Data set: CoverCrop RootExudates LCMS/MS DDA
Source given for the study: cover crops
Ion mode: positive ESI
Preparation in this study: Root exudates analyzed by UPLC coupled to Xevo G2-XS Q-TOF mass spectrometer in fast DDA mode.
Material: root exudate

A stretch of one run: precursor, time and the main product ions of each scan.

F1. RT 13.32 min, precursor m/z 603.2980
142.944   7%, 221.232   4%, 329.070   3%, 345.227   5%, 350.252   3%, 376.169   5%, 390.213   4%, 415.250   5%, 437.216   5%, 447.393   5%, 468.307   4%, 473.283   5%, 484.387   4%, 497.287   4%, 558.469   4%, 569.332   5%, 585.511   5%, 603.305   100%

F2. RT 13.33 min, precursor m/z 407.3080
89.023   39%, 95.087   41%, 109.110   53%, 111.120   49%, 120.093   45%, 121.100   40%, 130.066   35%, 133.089   36%, 135.127   59%, 191.149   59%, 191.177   64%, 253.036   36%, 262.264   68%, 293.296   35%, 301.290   54%, 303.318   43%, 357.358   100%, 366.373   35%

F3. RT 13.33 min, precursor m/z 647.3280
117.092   45%, 117.100   42%, 139.072   35%, 189.138   98%, 207.141   38%, 273.225   35%, 279.925   33%, 407.219   52%, 418.770   42%, 419.270   38%, 431.335   47%, 460.304   60%, 505.254   52%, 527.427   35%, 549.382   68%, 582.336   40%, 610.439   100%, 630.402   43%

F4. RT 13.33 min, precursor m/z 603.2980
120.046   41%, 148.109   22%, 186.067   22%, 192.189   25%, 208.137   100%, 270.090   22%, 271.056   24%, 331.236   22%, 339.115   22%, 431.262   29%, 466.070   29%, 532.484   22%, 558.305   23%, 563.270   34%

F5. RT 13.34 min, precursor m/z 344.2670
69.066   32%, 97.008   32%, 141.087   33%, 141.124   57%, 159.124   52%, 177.055   33%, 201.090   46%, 232.156   35%, 273.218   62%, 274.225   97%, 281.199   33%, 288.183   35%, 294.248   65%, 301.113   100%, 315.204   35%, 327.117   36%, 329.268   36%, 337.681   40%

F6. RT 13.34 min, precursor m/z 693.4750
101.103   15%, 167.147   23%, 263.080   15%, 279.089   19%, 280.150   15%, 306.105   41%, 328.102   16%, 353.223   16%, 421.229   26%, 463.443   16%, 477.324   21%, 523.361   100%, 523.375   32%, 565.389   19%, 577.340   22%, 619.237   43%, 637.156   17%, 653.488   16%

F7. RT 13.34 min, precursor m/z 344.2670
95.090   93%, 121.107   71%, 137.868   48%, 145.066   48%, 161.019   50%, 171.014   45%, 200.100   45%, 231.154   45%, 258.179   48%, 272.144   45%, 273.203   48%, 287.274   45%, 288.240   55%, 303.134   45%, 303.242   100%, 309.236   60%, 330.202   43%

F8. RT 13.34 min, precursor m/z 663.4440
176.136   60%, 243.218   65%, 311.143   42%, 331.253   51%, 353.213   37%, 364.235   100%, 365.346   58%, 382.238   58%, 384.288   42%, 429.283   58%, 473.322   46%, 491.095   61%, 551.317   72%, 565.195   42%, 580.956   46%, 607.382   67%, 623.401   46%, 632.389   42%

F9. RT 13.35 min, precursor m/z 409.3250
93.070   19%, 95.089   35%, 109.103   77%, 120.058   29%, 123.114   40%, 151.150   21%, 163.146   20%, 166.164   32%, 215.157   40%, 234.117   29%, 271.209   24%, 284.303   20%, 299.253   30%, 369.224   21%, 369.327   26%, 369.388   27%, 369.968   32%, 409.322   100%

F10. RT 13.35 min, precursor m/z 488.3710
71.093   4%, 99.116   5%, 99.121   6%, 127.106   6%, 151.077   3%, 166.041   4%, 191.091   3%, 209.078   4%, 219.148   6%, 262.166   7%, 270.937   4%, 292.138   4%, 327.256   100%, 328.250   12%, 328.260   27%, 342.285   4%, 418.153   4%, 448.250   5%

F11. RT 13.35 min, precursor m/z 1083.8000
301.219   28%, 581.128   39%, 644.196   28%, 679.441   100%, 694.304   41%, 703.040   28%, 709.417   28%, 730.078   36%, 741.171   28%, 764.437   41%, 865.956   38%, 975.802   28%, 991.660   31%, 999.537   28%, 1024.963   28%, 1044.997   33%, 1053.650   28%, 1076.215   33%

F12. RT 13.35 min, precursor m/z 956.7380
117.100   3%, 227.197   8%, 227.212   5%, 244.801   6%, 291.214   3%, 370.204   3%, 490.715   14%, 534.278   4%, 582.632   4%, 632.456   6%, 650.342   4%, 680.406   4%, 691.416   4%, 725.439   11%, 913.606   5%, 922.833   5%, 926.521   7%, 956.728   100%

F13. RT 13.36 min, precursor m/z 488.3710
57.071   3%, 96.098   2%, 99.119   4%, 99.124   3%, 127.116   7%, 128.116   3%, 180.138   2%, 204.097   2%, 234.132   2%, 260.090   2%, 327.255   100%, 328.248   9%, 328.262   6%, 362.319   3%, 396.243   3%, 488.368   58%

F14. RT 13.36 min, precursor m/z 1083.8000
495.113   32%, 697.210   32%, 733.386   29%, 787.140   29%, 876.459   33%, 897.428   100%, 999.497   41%, 1013.456   33%, 1054.638   29%, 1062.021   32%

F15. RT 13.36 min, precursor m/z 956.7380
117.095   13%, 130.061   17%, 153.060   20%, 194.050   18%, 227.201   100%, 228.199   15%, 228.210   24%, 403.301   14%, 454.654   12%, 458.282   12%, 618.292   13%, 638.434   22%, 742.163   20%, 781.552   13%, 885.391   15%, 889.612   12%, 900.575   16%, 921.658   22%

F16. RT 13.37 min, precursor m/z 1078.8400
59.048   19%, 107.964   29%, 115.103   20%, 115.114   20%, 154.040   14%, 159.137   14%, 160.073   17%, 173.157   100%, 174.151   22%, 231.196   29%, 233.174   21%, 276.218   15%, 317.124   23%, 656.239   14%, 689.138   15%, 804.507   20%, 1016.513   19%, 1061.843   23%

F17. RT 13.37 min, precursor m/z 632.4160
139.114   12%, 163.079   11%, 265.239   16%, 269.168   12%, 367.162   11%, 374.222   23%, 390.207   19%, 430.318   17%, 442.189   13%, 477.302   12%, 489.338   15%, 519.231   11%, 520.298   28%, 525.355   12%, 572.308   13%, 592.365   11%, 604.438   21%, 632.410   100%

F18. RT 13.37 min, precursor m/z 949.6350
60.052   2%, 267.215   2%, 407.219   2%, 430.086   2%, 479.202   2%, 489.048   2%, 556.408   2%, 595.879   2%, 599.261   3%, 709.822   2%, 715.553   2%, 729.008   3%, 826.164   3%, 853.658   2%, 867.959   2%, 903.726   2%, 908.365   2%, 949.629   100%

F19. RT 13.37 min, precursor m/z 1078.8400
115.110   50%, 173.116   58%, 173.156   92%, 175.130   54%, 291.221   42%, 425.348   67%, 572.917   50%, 644.398   100%, 695.535   46%, 716.500   42%, 746.408   96%, 919.475   46%, 959.728   50%, 979.303   37%, 1033.653   42%, 1045.421   42%, 1050.500   56%

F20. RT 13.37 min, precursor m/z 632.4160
103.079   61%, 124.081   35%, 150.042   27%, 177.069   33%, 216.134   42%, 274.261   29%, 356.165   27%, 401.022   27%, 409.239   30%, 441.285   27%, 466.293   74%, 475.340   35%, 477.320   35%, 487.352   100%, 502.235   35%, 532.410   32%, 573.311   27%, 596.561   27%

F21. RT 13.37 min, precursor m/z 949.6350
141.099   3%, 343.160   3%, 405.161   3%, 547.968   3%, 612.398   11%, 644.385   3%, 663.719   5%, 774.663   5%, 791.347   3%, 823.604   4%, 828.957   3%, 835.539   3%, 845.018   3%, 868.944   6%, 882.922   3%, 887.083   3%, 921.605   3%, 949.630   100%

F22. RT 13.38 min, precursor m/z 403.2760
109.098   25%, 144.096   32%, 149.042   30%, 159.117   28%, 185.078   28%, 187.147   33%, 190.070   30%, 190.085   100%, 230.112   30%, 237.225   28%, 243.205   41%, 245.138   58%, 247.139   26%, 273.143   29%, 275.119   39%, 376.307   26%, 386.318   29%, 387.307   26%

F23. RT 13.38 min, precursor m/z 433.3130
69.075   48%, 85.099   32%, 121.028   53%, 149.029   100%, 149.132   36%, 160.081   81%, 163.124   35%, 175.165   67%, 177.168   59%, 179.102   34%, 187.143   57%, 202.170   56%, 206.136   41%, 289.198   43%, 311.275   37%, 327.296   40%, 384.376   63%, 393.318   56%

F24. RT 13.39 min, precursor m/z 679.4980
115.069   29%, 130.069   35%, 154.126   33%, 172.083   26%, 221.128   36%, 273.096   33%, 347.350   26%, 379.222   42%, 419.312   30%, 426.316   35%, 431.256   35%, 487.853   43%, 556.469   30%, 621.515   100%, 661.296   71%

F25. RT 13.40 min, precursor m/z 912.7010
204.153   17%, 227.202   100%, 233.166   18%, 249.165   14%, 250.199   19%, 259.156   22%, 266.233   16%, 380.760   17%, 388.784   14%, 604.447   26%, 657.429   13%, 687.550   17%, 692.441   25%, 806.483   12%, 832.764   14%, 868.549   16%, 881.982   24%, 882.429   16%

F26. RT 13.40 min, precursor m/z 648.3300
161.114   28%, 175.135   87%, 186.121   75%, 203.089   28%, 205.118   25%, 262.238   28%, 342.224   32%, 419.159   39%, 459.522   39%, 476.885   35%, 497.796   34%, 513.791   100%, 542.397   34%, 548.530   31%, 569.513   38%, 607.395   61%, 630.496   62%, 638.485   28%

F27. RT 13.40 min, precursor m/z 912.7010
115.084   8%, 159.144   4%, 227.126   8%, 227.205   25%, 233.184   3%, 299.741   8%, 355.068   4%, 358.271   3%, 400.306   3%, 436.440   3%, 490.219   4%, 549.053   5%, 577.260   3%, 611.706   3%, 779.418   6%, 838.942   5%, 885.515   5%, 912.691   100%

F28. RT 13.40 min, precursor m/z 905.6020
91.068   2%, 135.115   1%, 191.110   2%, 244.167   2%, 309.220   1%, 377.236   1%, 425.115   3%, 483.372   1%, 583.359   3%, 619.498   1%, 636.995   1%, 706.267   1%, 788.562   1%, 839.422   2%, 897.872   2%, 905.600   100%

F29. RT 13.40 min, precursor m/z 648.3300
71.051   41%, 130.051   37%, 153.058   88%, 157.124   100%, 207.106   45%, 229.198   49%, 271.091   37%, 274.220   41%, 278.222   47%, 283.267   49%, 403.177   37%, 437.300   39%, 500.965   39%, 523.066   39%, 577.365   43%, 579.296   39%, 586.409   45%, 612.444   41%

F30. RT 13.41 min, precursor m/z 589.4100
67.059   36%, 109.097   14%, 122.080   21%, 124.081   14%, 207.176   27%, 294.191   21%, 306.170   27%, 337.277   22%, 418.740   16%, 420.229   29%, 426.318   15%, 429.113   19%, 449.347   39%, 457.370   17%, 543.302   14%, 578.126   14%, 589.403   100%

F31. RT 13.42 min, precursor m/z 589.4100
95.085   52%, 121.102   43%, 254.160   59%, 289.198   43%, 382.173   100%, 417.311   52%, 447.279   39%, 478.134   43%, 525.335   39%, 533.370   48%, 547.355   76%

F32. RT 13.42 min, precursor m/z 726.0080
117.098   15%, 157.097   18%, 157.105   21%, 160.093   12%, 186.127   100%, 215.138   25%, 215.150   26%, 235.162   19%, 274.195   14%, 331.208   12%, 445.266   12%, 447.281   12%, 447.297   24%, 448.326   32%, 506.341   13%, 563.379   22%, 619.412   16%, 677.403   17%

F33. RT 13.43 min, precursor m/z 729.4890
85.100   49%, 213.125   42%, 223.173   58%, 250.115   28%, 299.232   44%, 320.114   28%, 341.011   32%, 363.159   100%, 403.224   27%, 427.306   34%, 437.249   34%, 455.209   34%, 519.446   28%, 538.467   28%, 552.116   44%, 573.384   54%, 595.388   34%, 687.971   44%

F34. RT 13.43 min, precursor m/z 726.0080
115.077   37%, 117.090   97%, 157.105   64%, 157.111   48%, 157.134   85%, 186.124   76%, 206.138   67%, 215.145   34%, 233.176   100%, 245.178   40%, 271.122   43%, 273.185   30%, 309.062   30%, 389.255   55%, 447.297   91%, 448.294   34%, 563.389   63%, 621.437   58%

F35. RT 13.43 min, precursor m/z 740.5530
59.049   2%, 101.059   3%, 129.083   2%, 166.093   1%, 207.134   2%, 216.139   1%, 274.179   2%, 300.176   2%, 341.156   2%, 356.232   3%, 399.247   2%, 468.292   2%, 551.471   1%, 567.316   2%, 649.437   2%, 665.378   3%, 703.505   2%, 740.560   100%

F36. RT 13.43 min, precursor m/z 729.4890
116.087   2%, 145.050   2%, 175.109   1%, 183.108   2%, 322.196   5%, 404.343   1%, 464.784   2%, 481.311   2%, 500.260   2%, 602.279   1%, 647.654   1%, 649.955   2%, 653.463   1%, 662.608   1%, 711.633   2%, 714.189   2%, 721.241   1%, 729.499   100%

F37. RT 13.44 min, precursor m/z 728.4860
101.060   70%, 145.050   64%, 188.119   61%, 220.156   79%, 224.066   64%, 233.184   67%, 333.210   73%, 407.191   82%, 555.388   64%, 575.104   94%, 575.397   61%, 589.412   73%, 592.917   100%, 623.629   97%, 632.312   85%, 636.771   76%, 643.184   94%, 643.518   61%

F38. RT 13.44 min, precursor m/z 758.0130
137.102   1%, 155.110   2%, 157.120   1%, 176.988   2%, 285.163   1%, 294.240   2%, 305.768   1%, 356.077   2%, 380.874   2%, 489.365   3%, 524.571   2%, 553.478   2%, 582.560   2%, 588.550   1%, 633.458   4%, 634.453   1%, 697.330   2%, 758.015   100%

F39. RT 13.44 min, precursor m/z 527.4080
109.103   58%, 133.091   42%, 157.123   51%, 160.079   100%, 174.096   40%, 189.162   47%, 197.160   53%, 209.092   44%, 226.123   42%, 234.189   62%, 244.229   40%, 274.127   40%, 328.810   56%, 341.853   69%, 344.248   64%, 382.359   42%, 438.368   58%, 443.388   42%

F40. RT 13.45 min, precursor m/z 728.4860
81.033   58%, 149.035   48%, 224.884   50%, 251.182   63%, 276.188   50%, 375.254   48%, 388.724   96%, 408.159   54%, 455.329   46%, 460.459   50%, 505.311   48%, 548.490   69%, 568.956   100%, 581.356   67%, 593.565   46%, 610.615   46%, 688.168   48%, 709.617   46%

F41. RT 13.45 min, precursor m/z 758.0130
115.077   2%, 157.132   2%, 167.035   2%, 239.129   1%, 245.075   2%, 278.236   2%, 281.058   1%, 305.205   2%, 479.367   3%, 493.394   1%, 510.401   2%, 517.290   2%, 554.252   6%, 633.460   2%, 676.935   1%, 678.511   3%, 678.530   3%, 758.019   100%

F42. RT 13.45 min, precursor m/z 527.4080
89.064   37%, 95.084   100%, 133.085   46%, 143.055   62%, 149.138   75%, 195.124   75%, 222.138   50%, 270.115   42%, 284.303   98%, 292.194   44%, 374.133   42%, 398.197   37%, 458.250   60%, 484.246   40%, 499.318   40%, 500.306   54%, 510.492   42%, 512.363   50%

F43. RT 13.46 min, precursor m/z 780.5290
71.084   6%, 161.113   6%, 170.073   6%, 174.091   6%, 175.139   7%, 193.032   6%, 227.189   6%, 266.123   9%, 271.229   6%, 343.073   10%, 378.390   6%, 481.397   6%, 568.414   6%, 582.401   14%, 718.492   8%, 745.573   8%, 762.479   6%, 780.536   100%

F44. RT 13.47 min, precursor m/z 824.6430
115.077   3%, 133.091   4%, 201.124   4%, 227.202   6%, 228.209   12%, 240.904   8%, 254.136   7%, 261.217   4%, 270.106   5%, 405.370   4%, 419.187   7%, 476.160   4%, 524.223   4%, 647.437   4%, 705.036   3%, 774.466   4%, 780.611   4%, 824.653   100%

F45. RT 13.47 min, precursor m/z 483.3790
89.061   21%, 101.067   23%, 128.086   20%, 133.090   34%, 137.142   26%, 141.023   19%, 166.049   19%, 183.143   19%, 195.125   26%, 218.181   34%, 221.144   21%, 267.195   24%, 335.215   28%, 386.999   26%, 389.344   24%, 442.293   75%, 442.316   65%, 443.353   100%

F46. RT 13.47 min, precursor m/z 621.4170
59.054   95%, 99.079   54%, 117.091   51%, 131.094   69%, 157.122   59%, 219.063   49%, 223.161   67%, 261.203   49%, 261.219   49%, 293.186   87%, 335.212   54%, 438.331   54%, 495.286   80%, 495.311   54%, 503.316   100%, 550.251   56%, 560.237   54%, 602.406   62%

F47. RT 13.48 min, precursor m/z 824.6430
117.093   6%, 175.133   5%, 227.197   23%, 227.209   5%, 228.215   7%, 233.178   22%, 412.138   5%, 448.306   6%, 491.379   17%, 526.436   5%, 526.493   7%, 533.416   11%, 649.457   5%, 668.882   8%, 679.434   5%, 731.856   5%, 771.631   7%, 824.639   100%

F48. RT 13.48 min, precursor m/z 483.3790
134.085   18%, 142.941   16%, 146.152   20%, 177.111   18%, 255.239   17%, 256.270   17%, 310.042   23%, 310.098   20%, 339.271   25%, 442.311   28%, 442.328   18%, 443.319   80%, 443.339   100%

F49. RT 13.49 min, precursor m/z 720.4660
143.101   40%, 153.092   44%, 234.164   42%, 254.139   62%, 257.107   50%, 347.311   38%, 367.273   100%, 372.082   50%, 414.282   50%, 439.913   70%, 447.298   42%, 448.278   44%, 468.187   46%, 610.286   44%, 636.219   46%, 657.918   40%, 675.525   46%, 709.060   44%

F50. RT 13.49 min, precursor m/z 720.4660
101.058   61%, 116.074   56%, 117.088   58%, 127.113   53%, 141.086   56%, 165.124   67%, 217.041   56%, 245.095   58%, 327.217   97%, 471.321   61%, 491.337   75%, 493.560   100%, 569.727   83%, 574.457   72%, 626.298   64%, 661.515   78%, 691.444   83%, 696.943   69%

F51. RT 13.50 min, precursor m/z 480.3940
71.087   26%, 98.981   100%, 98.988   41%, 113.135   8%, 139.109   6%, 159.041   6%, 193.087   5%, 256.221   8%, 278.104   6%, 318.159   5%, 320.172   6%, 390.178   6%, 417.190   10%, 430.327   6%, 441.285   5%, 441.371   5%, 462.298   5%, 462.470   8%

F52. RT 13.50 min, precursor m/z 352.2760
84.086   71%, 97.101   59%, 182.096   53%, 225.164   65%, 226.161   76%, 228.101   94%, 228.137   59%, 232.139   74%, 254.088   59%, 260.127   59%, 263.171   82%, 265.111   59%, 271.257   100%, 276.090   88%, 279.084   56%, 279.094   56%, 300.073   59%, 315.284   71%

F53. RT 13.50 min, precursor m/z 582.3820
95.085   27%, 215.056   27%, 229.169   35%, 281.287   36%, 410.261   100%, 420.029   27%, 505.343   80%, 525.380   29%, 535.400   30%, 538.186   30%, 554.332   59%

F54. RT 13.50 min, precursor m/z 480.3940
83.095   14%, 98.981   36%, 98.987   100%, 163.036   8%, 166.124   6%, 320.165   6%, 368.142   6%, 435.381   6%, 463.332   6%, 463.363   6%

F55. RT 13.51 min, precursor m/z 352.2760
85.011   37%, 112.109   42%, 128.110   35%, 129.074   47%, 131.088   33%, 188.149   35%, 195.220   35%, 197.016   38%, 207.097   33%, 215.115   37%, 219.198   31%, 228.141   37%, 292.196   38%, 297.238   37%, 312.329   33%, 345.664   31%, 352.279   100%

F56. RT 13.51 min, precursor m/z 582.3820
83.084   100%, 133.094   50%, 135.072   52%, 147.113   50%, 150.061   52%, 161.022   60%, 231.085   57%, 257.219   70%, 351.117   60%, 365.136   50%, 415.076   65%, 453.250   75%, 488.431   60%, 504.068   62%, 505.343   62%, 554.340   55%, 564.548   55%, 567.843   92%

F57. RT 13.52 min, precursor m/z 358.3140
88.025   54%, 116.049   31%, 116.054   29%, 130.066   29%, 131.087   51%, 159.065   100%, 161.042   51%, 191.177   31%, 211.972   38%, 224.139   37%, 288.277   35%, 298.279   48%, 313.203   32%, 316.232   29%, 341.224   42%

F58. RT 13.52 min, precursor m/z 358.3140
88.028   24%, 95.085   24%, 116.052   24%, 116.058   25%, 132.089   80%, 146.022   43%, 148.116   39%, 163.060   30%, 171.120   36%, 201.065   27%, 232.201   43%, 235.115   27%, 254.107   24%, 259.216   32%, 271.982   38%, 275.241   42%, 288.270   29%, 358.317   100%

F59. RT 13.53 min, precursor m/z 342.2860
133.099   53%, 134.103   57%, 135.023   60%, 151.080   36%, 216.040   36%, 216.187   78%, 218.186   45%, 223.100   100%, 223.134   48%, 225.052   50%, 227.083   36%, 243.128   57%, 263.869   41%, 269.187   90%, 301.074   64%, 312.964   41%, 317.281   67%, 328.044   40%

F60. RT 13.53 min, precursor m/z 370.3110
77.005   34%, 95.053   63%, 105.069   32%, 138.138   100%, 161.035   34%, 166.165   32%, 168.008   66%, 173.132   31%, 213.081   34%, 217.169   32%, 229.169   39%, 252.191   39%, 258.280   42%, 259.219   35%, 286.259   44%, 296.084   53%, 311.186   45%, 328.081   32%

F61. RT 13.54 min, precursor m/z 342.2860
97.098   67%, 100.075   80%, 137.097   60%, 146.056   67%, 149.065   60%, 163.151   90%, 166.059   73%, 175.113   63%, 182.069   63%, 190.151   60%, 212.065   83%, 269.983   60%, 300.188   67%, 301.146   70%, 312.121   100%, 324.264   63%

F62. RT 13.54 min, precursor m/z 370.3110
81.073   47%, 82.082   76%, 97.100   39%, 117.957   47%, 125.130   47%, 145.099   39%, 208.118   39%, 210.124   43%, 229.111   98%, 237.174   53%, 245.039   100%, 253.195   49%, 257.225   39%, 267.218   63%, 270.307   51%, 312.270   76%, 330.286   47%, 370.311   98%

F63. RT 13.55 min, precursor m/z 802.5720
101.065   36%, 124.083   32%, 195.123   32%, 233.176   35%, 317.095   44%, 333.212   55%, 388.188   33%, 447.335   42%, 508.407   35%, 539.394   59%, 620.403   38%, 677.483   100%, 679.528   59%, 722.515   36%, 735.404   36%, 738.296   39%, 758.493   50%, 788.183   50%

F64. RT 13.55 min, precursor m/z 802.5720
102.052   14%, 117.089   4%, 159.140   7%, 160.073   3%, 210.154   4%, 226.192   5%, 233.172   4%, 323.044   5%, 328.722   9%, 394.177   3%, 410.319   4%, 428.800   6%, 451.230   3%, 677.463   9%, 677.488   15%, 723.511   7%, 741.705   4%, 802.578   100%

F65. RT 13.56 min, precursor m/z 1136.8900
59.052   55%, 142.170   55%, 159.142   100%, 160.076   64%, 173.143   58%, 173.155   78%, 231.198   61%, 287.111   85%, 289.239   61%, 407.026   67%, 537.495   100%, 623.549   67%, 635.804   55%, 757.381   58%, 798.565   64%, 952.597   73%, 1051.045   76%, 1097.848   55%

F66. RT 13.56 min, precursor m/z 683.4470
110.110   6%, 135.125   8%, 173.871   4%, 217.051   4%, 276.199   6%, 281.203   4%, 299.287   15%, 322.128   4%, 409.693   5%, 426.230   4%, 447.197   4%, 475.014   4%, 494.386   4%, 511.918   7%, 575.211   5%, 606.523   4%, 648.632   4%, 683.450   100%

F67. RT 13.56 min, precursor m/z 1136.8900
175.131   56%, 289.245   100%, 347.282   69%, 405.311   56%, 465.352   56%, 513.573   97%, 683.464   81%, 713.641   56%, 989.652   56%, 1011.561   56%, 1094.751   59%, 1115.887   56%

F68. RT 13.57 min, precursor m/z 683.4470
160.075   4%, 267.203   4%, 335.225   4%, 357.206   5%, 437.282   4%, 452.280   8%, 453.358   5%, 464.270   6%, 536.966   5%, 590.400   4%, 631.437   5%, 640.452   7%, 666.547   4%, 683.455   100%

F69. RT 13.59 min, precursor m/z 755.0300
115.079   29%, 117.091   51%, 157.101   46%, 157.111   23%, 175.138   26%, 177.119   23%, 186.123   100%, 197.121   28%, 206.140   22%, 215.136   35%, 215.148   66%, 233.171   42%, 244.163   91%, 447.292   43%, 505.341   26%, 563.383   55%, 621.425   24%, 677.454   23%

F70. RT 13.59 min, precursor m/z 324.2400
99.103   19%, 118.087   22%, 151.034   15%, 159.124   24%, 161.091   49%, 177.085   18%, 196.105   15%, 211.773   100%, 224.123   15%, 224.141   15%, 236.145   15%, 252.176   20%, 266.191   20%, 267.011   37%, 267.200   34%, 280.202   21%, 307.164   16%, 311.129   19%

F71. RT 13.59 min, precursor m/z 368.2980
85.107   25%, 105.070   32%, 151.114   67%, 163.081   100%, 179.184   54%, 187.151   21%, 211.074   21%, 222.138   27%, 227.076   38%, 244.120   26%, 244.216   29%, 257.060   26%, 286.900   23%, 295.100   21%, 308.291   21%, 310.247   31%, 313.254   24%, 327.069   21%

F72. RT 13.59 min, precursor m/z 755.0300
117.096   29%, 157.100   17%, 186.124   100%, 197.129   14%, 206.140   15%, 215.138   16%, 215.148   11%, 233.175   21%, 244.167   34%, 273.181   16%, 273.195   13%, 291.228   13%, 302.203   14%, 313.208   11%, 389.249   19%, 447.287   12%, 621.406   15%, 680.474   11%

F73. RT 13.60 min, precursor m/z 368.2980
97.103   28%, 109.106   38%, 112.118   22%, 116.054   46%, 122.094   28%, 125.127   22%, 137.133   47%, 151.045   30%, 159.114   25%, 168.070   22%, 174.088   25%, 207.208   31%, 231.184   39%, 253.108   22%, 295.142   30%, 310.253   24%, 326.976   22%, 368.302   100%

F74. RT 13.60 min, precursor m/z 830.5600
125.097   5%, 131.077   15%, 159.120   6%, 278.930   4%, 295.235   5%, 341.043   5%, 343.230   6%, 355.077   19%, 375.189   8%, 384.779   11%, 441.445   7%, 445.312   6%, 503.114   5%, 532.356   7%, 771.618   11%, 794.495   9%, 813.580   5%, 830.569   100%
